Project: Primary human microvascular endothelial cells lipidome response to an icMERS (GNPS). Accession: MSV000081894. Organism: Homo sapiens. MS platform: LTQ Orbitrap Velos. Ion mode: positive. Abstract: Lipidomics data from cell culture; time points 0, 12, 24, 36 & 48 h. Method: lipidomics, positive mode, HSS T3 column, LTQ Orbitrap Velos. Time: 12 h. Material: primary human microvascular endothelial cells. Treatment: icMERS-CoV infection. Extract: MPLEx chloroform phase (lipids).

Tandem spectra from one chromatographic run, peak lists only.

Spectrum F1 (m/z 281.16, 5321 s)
207.1665|999
206.0832|472
263.3216|177
205.1296|168
151.0512|120
150.0597|86
149.0881|57
264.2618|41

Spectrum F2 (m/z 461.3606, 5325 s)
289.0782|999
141.1101|921
303.0479|838
155.1753|610
99.0713|456
307.2221|434
85.1096|380
321.1894|313
149.0161|116
83.1176|111
113.1430|65

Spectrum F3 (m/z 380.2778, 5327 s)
346.3560|999
362.2989|875
363.1286|664
321.1187|564
263.2001|548
352.2635|486
345.3125|449
322.2737|430
288.2936|416
336.1826|384
212.0188|381
325.2722|353
237.0567|308
276.1976|282
315.1465|282
179.1559|259
108.0107|253
269.2654|219
309.1166|195
324.3384|188
223.2343|180
301.9499|178

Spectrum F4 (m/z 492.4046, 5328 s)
447.3009|999
474.5291|522
475.4370|299
448.6722|233
434.1518|188
357.2315|163
483.4880|145
433.1350|139
456.7600|133
432.2215|132
225.0425|81
460.1691|79
314.3272|76
407.2206|70
390.9839|70
358.0804|68
476.3616|68
339.7427|61
271.3033|59
420.9955|54
209.1923|53
480.1104|49

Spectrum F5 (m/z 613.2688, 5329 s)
596.2819|999
239.1413|296
595.4401|221
340.0161|179
357.1541|172
527.9716|109
358.1939|109
555.4410|104
550.7155|87
356.3450|81
539.1464|58
446.2266|55
221.2180|51
450.4283|50
209.1464|48
253.2529|47
310.3532|43

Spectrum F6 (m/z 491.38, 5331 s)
431.3256|999
473.3492|997
474.4161|848
435.3171|817
483.4435|470
434.1212|460
333.2756|435
379.1229|432
475.0840|414
403.2610|405
305.1354|399
303.1143|366
351.1704|355
433.1345|309
395.2702|306
267.2188|280
459.4390|270
239.2590|268
366.4541|259
346.6973|213
330.8701|201
307.3232|193

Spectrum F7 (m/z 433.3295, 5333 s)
275.1154|999
289.1788|919
141.1362|894
127.1155|638
85.0986|476
293.1933|310
307.2269|261
149.0553|233
99.1107|220
288.3498|109
415.3947|90
321.0139|71
274.1689|64
323.0703|49
416.1881|49

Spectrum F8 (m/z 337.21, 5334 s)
319.3463|999
301.3754|117
320.3314|94
209.1910|91
185.2026|90
271.2884|89
253.0267|84
277.1038|61
108.0400|56
263.3080|54
294.3500|46
167.0960|45
249.2466|44

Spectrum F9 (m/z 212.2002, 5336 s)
141.0828|999
194.2210|716
152.1629|414
58.0320|314
126.0967|208
195.1037|188
150.0537|142
166.2087|108
179.2186|105
124.0904|87
110.1013|62
112.1105|60
153.1728|54
114.0165|52
154.1854|52

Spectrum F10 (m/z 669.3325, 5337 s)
652.2840|999
295.3102|642
339.9950|209
552.6788|128
650.7134|108
436.0342|54

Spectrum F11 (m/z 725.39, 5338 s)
351.3651|999
608.7631|707
627.5875|652
666.5822|649
707.6553|571
708.4171|515
364.3799|305
333.3450|263
365.2720|232
695.4819|146
340.1215|126
640.4117|96
584.7050|95
479.2654|94
716.9772|93
665.6160|90
454.4709|80
601.4377|77
461.3044|76
605.7706|75
681.3439|74
361.4475|73

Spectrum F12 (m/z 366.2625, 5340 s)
197.0596|999
366.2594|481
321.2982|339
312.6848|237
242.3005|223
149.0093|222
263.2816|221
358.2672|206
196.9161|197
176.1317|181

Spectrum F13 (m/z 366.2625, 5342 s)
349.3224|999
348.2361|741
309.1028|473
308.2777|364
331.3059|299
307.1177|229
322.3551|221
321.3292|142
296.3678|138
340.1393|132
325.3119|131
282.1142|123
310.1962|105
350.1074|94
305.7411|92
252.1289|89
265.1924|78
237.1172|76
293.3176|70
254.1621|70
280.9473|62
221.1809|58

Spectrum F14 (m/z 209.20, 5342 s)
149.0082|999
191.0611|757
167.0040|528
139.1765|76
190.1724|46

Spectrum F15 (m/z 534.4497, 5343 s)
474.8708|999
415.8582|470
475.8704|224
288.9084|174
492.8821|169
300.9089|103
260.2950|90
412.3790|79
191.1726|76
275.8606|72
397.2274|71

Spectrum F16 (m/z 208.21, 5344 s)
208.2054|999
208.1689|236
208.2549|7
208.1357|7
207.1948|7

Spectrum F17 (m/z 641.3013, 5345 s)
624.3272|999
267.2344|684
623.4062|352
340.1205|289
612.9626|84
524.7598|64
595.4240|60
541.5403|58
447.4606|45
622.0842|44

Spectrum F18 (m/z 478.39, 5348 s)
419.8513|999
360.8377|276
322.9142|206
304.9031|196
167.9933|103
418.8578|52

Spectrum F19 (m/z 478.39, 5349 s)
460.2865|999
419.8679|487
461.3326|445
391.4023|176
433.4254|157
437.0804|143
434.2039|140
446.2784|132
168.2059|113
417.1440|109
393.3354|105
438.8864|104
422.4467|100
349.2265|80
462.0883|77
388.4756|77
382.2675|75
291.1812|72
454.3099|69
185.1388|67
374.4399|66
469.7850|63

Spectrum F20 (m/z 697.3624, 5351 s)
680.4289|999
679.8175|752
340.1190|648
305.3197|356
311.3288|218
678.7888|186
580.8603|182
599.5868|173
573.6328|144
322.0457|136
638.4529|127
601.3257|84
588.5192|61
616.7762|60
577.6010|54
553.1231|54
510.5413|52
661.6849|44
201.0474|44
411.3507|44
456.4652|44
669.3434|43

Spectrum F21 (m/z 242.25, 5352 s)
184.1904|999
143.1714|604
182.0108|501
183.0430|268
224.1847|195
225.2146|132
226.1077|73
156.1181|61
200.0107|59
128.1230|48

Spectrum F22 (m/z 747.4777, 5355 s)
469.3333|999
301.1441|121
606.6356|66
729.6152|50
730.6140|42

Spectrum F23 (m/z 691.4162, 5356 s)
413.2727|999
301.1232|268

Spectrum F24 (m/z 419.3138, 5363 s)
275.0355|999
127.1014|585
148.9968|277
261.0777|265
141.1667|200
289.0980|172
293.3322|166
113.1544|166
361.0511|95
402.2777|83
307.3181|68
401.3155|64
329.3441|57
265.2540|56
410.9485|54
285.3221|51
109.1068|48
154.8391|41

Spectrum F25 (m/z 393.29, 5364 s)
281.2103|999
376.3117|939
150.0502|584
280.2267|432
149.1009|412
151.0311|325
279.2621|218
263.2426|207
309.2915|176
169.1358|124
350.6810|95
155.0479|93
167.0542|92
377.2885|87
168.1299|68
197.2493|59
208.1852|57
262.0365|56
177.1304|55
334.0956|49
267.2660|48
261.2154|47

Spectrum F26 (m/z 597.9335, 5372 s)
537.8904|999
581.4899|774
580.4088|397
525.3329|307
513.1848|244
351.9767|202
369.3487|189
538.9293|187
553.6354|174
579.5477|151
419.4350|150
370.8425|149
535.3643|141
549.7136|137
563.6797|136
522.3901|130
564.4551|122
507.6634|115
240.1869|111
494.4633|90
449.3495|89
327.2968|87

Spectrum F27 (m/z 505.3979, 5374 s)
487.6512|999
445.3036|593
497.1563|482
420.7043|478
447.2993|461
488.3981|308
393.3803|227
271.1840|219
389.4697|217
463.4214|160
221.2170|145
489.8440|144
329.2782|142
392.0442|140
259.0734|138
446.2689|107
429.1916|102
264.0225|102
343.0120|102
470.9258|95
451.6565|94
335.3165|94

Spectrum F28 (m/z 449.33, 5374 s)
291.1693|999
141.1268|954
142.1058|824
290.1834|777
289.3061|456
308.1884|421
309.3221|382
100.1393|186
143.1241|165
431.3375|126
389.4057|98
150.1295|98
390.2296|61
307.2427|56
432.1649|53
433.0561|46
333.1628|41

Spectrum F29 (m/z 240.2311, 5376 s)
182.0225|999
181.0872|918
100.1363|584
194.2020|515
223.1643|448
222.2161|406
180.1251|401
169.0910|378
141.1847|317
72.0010|213
166.1910|180
154.1634|166
183.1514|159
152.1278|104
140.1527|103
208.0910|71
224.1750|67
136.1433|59
109.1248|56
212.0711|47
196.1417|47
145.0871|46

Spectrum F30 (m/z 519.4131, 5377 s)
501.5304|999
502.5934|853
435.0101|746
459.2451|430
365.3204|333
389.3630|240
371.1477|214
475.5676|195
483.5600|192
383.7190|168
461.1756|149
237.2532|146
443.2865|142
432.1756|136
433.3515|119
477.0964|107
263.2503|103
225.1529|101
357.1156|97
492.5931|90
185.0176|90
416.1074|89

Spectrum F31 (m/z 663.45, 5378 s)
551.3271|999
495.2643|661
607.3896|570
663.4503|134
439.2015|49

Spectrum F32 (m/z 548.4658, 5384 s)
531.5027|999
530.5934|839
463.2525|486
264.2730|290
513.3876|219
490.4365|192
475.4666|191
489.1456|190
327.8466|134
283.3449|122
476.1129|116
512.4454|108
461.5448|106
405.2499|105
388.3958|98
464.0443|89
459.4464|79
477.5218|77
398.0940|75
222.2259|72
492.1878|71
313.3534|68

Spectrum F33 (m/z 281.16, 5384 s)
150.0264|999
149.0231|650
151.0280|613
140.9275|108
257.2683|90
90.9243|87
257.2768|87
143.8168|84
274.7975|80

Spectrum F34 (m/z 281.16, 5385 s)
207.0833|999
206.0414|477
150.9650|189
205.1353|178
263.2141|144
150.0229|102
149.0263|100
264.2792|82

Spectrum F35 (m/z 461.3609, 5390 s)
289.1328|999
303.1261|866
141.1161|779
155.1748|549
85.1202|435
307.2614|424
99.1073|406
321.1869|319
149.0351|127
288.1606|56

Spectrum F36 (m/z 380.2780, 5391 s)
362.3776|999
363.2231|714
321.1615|338
251.1674|254
262.2270|220
245.1555|217
268.1991|165
310.3421|158
282.2620|150
162.0890|150
295.0074|149
260.1469|127
320.1408|114
287.3492|105
221.2327|104
207.2455|91
324.3304|87
237.0991|86
293.0795|86
164.0869|84
210.0882|80
350.3110|74

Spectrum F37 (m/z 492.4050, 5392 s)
447.3972|999
474.3722|597
484.2567|346
475.3330|342
450.9515|264
270.2419|225
355.2803|211
308.1205|173
408.0150|150
456.4276|150
354.1137|143
435.4908|141
431.9435|135
434.0837|134
307.3453|130
407.2535|129
405.0900|129
391.3083|126
175.1778|120
373.9962|119
394.3287|114
392.3049|112

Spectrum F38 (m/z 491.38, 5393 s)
473.3727|999
474.3541|791
482.9537|772
434.8353|722
433.4020|313
389.3459|310
279.3188|299
151.0606|286
270.2357|257
406.9772|249
418.2485|249
431.4227|237
464.4872|231
352.4043|223
392.2798|219
373.2006|219
175.1933|212
420.4821|206
406.2865|184
450.0185|180
435.5335|146
333.1946|142

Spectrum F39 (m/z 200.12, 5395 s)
183.1389|999
182.1900|759
159.9609|394
140.1647|334
100.1367|269
114.0498|213
154.1132|212
159.0876|178
102.0995|119
123.1170|108
167.1848|83
128.0177|54
84.0238|46

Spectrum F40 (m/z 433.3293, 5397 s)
289.0678|999
275.0387|972
141.1131|919
85.0987|496
293.1236|280
307.2039|246
149.0607|216
320.8537|91
416.2387|64
323.0876|59
375.2090|52
415.3585|46

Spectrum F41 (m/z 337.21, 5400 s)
319.3884|999
295.3141|311
243.1375|309
301.1066|218
196.1619|175
249.2175|170
238.2710|167
161.1946|162
239.1355|150
183.1833|127
119.0971|124
215.0964|110
302.3511|100
108.9576|99
227.1382|97
195.2284|90
277.0804|89
281.0121|87
320.0900|71
263.1715|68
229.1761|59
141.0808|58

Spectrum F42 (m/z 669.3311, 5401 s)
652.2601|999
295.2692|997
340.0490|337
651.0474|95
552.6730|93
436.1252|70
609.5521|63

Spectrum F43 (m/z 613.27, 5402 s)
596.2180|999
239.2860|336
340.0764|289
264.2727|184
595.1094|169
528.2678|120
569.3692|90
357.1105|89
356.2487|84
470.3579|81
578.6677|66
577.6580|64
553.2674|61
358.1889|58
359.1888|56
483.5089|56
506.2953|51
503.4273|48
326.3698|48
579.6482|48
538.5397|44

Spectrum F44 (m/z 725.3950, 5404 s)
351.4102|999
627.6230|922
708.5200|706
608.8173|692
666.6594|665
707.8455|589
706.9708|302
340.0015|253
364.2648|239
362.3871|189
628.6061|150
589.4483|132
620.3687|125
667.5526|105
542.3773|88
207.1778|86
640.0126|83
361.3838|82
668.5800|81
580.5955|77
679.1523|68
601.7657|66
